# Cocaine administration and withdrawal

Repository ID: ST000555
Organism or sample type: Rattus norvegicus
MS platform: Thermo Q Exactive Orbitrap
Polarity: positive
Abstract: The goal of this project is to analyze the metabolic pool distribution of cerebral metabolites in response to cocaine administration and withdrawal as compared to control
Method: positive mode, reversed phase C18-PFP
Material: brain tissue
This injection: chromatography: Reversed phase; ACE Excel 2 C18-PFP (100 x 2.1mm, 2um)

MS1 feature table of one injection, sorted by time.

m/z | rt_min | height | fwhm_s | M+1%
608.4 | 5.84 | 1.1e5 | 24 | -
600.5 | 5.84 | 5.1e4 | 3 | -
924.5 | 5.84 | 3.5e4 | 5 | -
466.4 | 5.84 | 3.5e4 | 2 | -
831.0 | 5.84 | 3.5e4 | 3 | -
171.2 | 5.84 | 3.3e4 | 18 | -
556.4 | 5.84 | 3.2e4 | 5 | -
373.4 | 5.84 | 3.1e4 | 3 | -
597.5 | 5.84 | 3.0e4 | 4 | -
634.4 | 5.84 | 2.8e4 | 4 | -
889.8 | 5.84 | 2.8e4 | 7 | -
864.5 | 5.84 | 2.6e4 | 4 | 77
637.5 | 5.84 | 2.5e4 | 4 | -
853.7 | 5.85 | 1.2e5 | 5 | 63
898.5 | 5.85 | 7.9e4 | 12 | -
377.1 | 5.85 | 7.1e4 | 3 | -
874.5 | 5.85 | 5.9e4 | 23 | -
582.3 | 5.85 | 5.4e4 | 3 | 37
881.9 | 5.85 | 5.1e4 | 5 | 43
598.5 | 5.85 | 5.0e4 | 3 | -
831.7 | 5.85 | 3.9e4 | 5 | -
633.4 | 5.85 | 3.9e4 | 4 | -
809.6 | 5.85 | 3.2e4 | 5 | -
613.4 | 5.85 | 2.9e4 | 11 | -
581.3 | 5.85 | 2.7e4 | 5 | -
592.3 | 5.85 | 2.6e4 | 4 | -
365.3 | 5.85 | 2.6e4 | 4 | -
417.1 | 5.86 | 1.1e5 | 3 | -
847.9 | 5.86 | 9.9e4 | 1 | -
815.8 | 5.86 | 8.6e4 | 2 | -
875.5 | 5.86 | 5.9e4 | 7 | 47
405.7 | 5.86 | 5.5e4 | 3 | -
872.5 | 5.86 | 5.4e4 | 4 | 81
614.2 | 5.86 | 5.2e4 | 5 | -
284.4 | 5.86 | 5.1e4 | 2 | -
602.4 | 5.86 | 4.5e4 | 7 | -
887.5 | 5.86 | 4.3e4 | 5 | -
599.6 | 5.86 | 3.9e4 | 13 | -
615.3 | 5.86 | 3.8e4 | 5 | -
631.5 | 5.86 | 2.9e4 | 5 | -
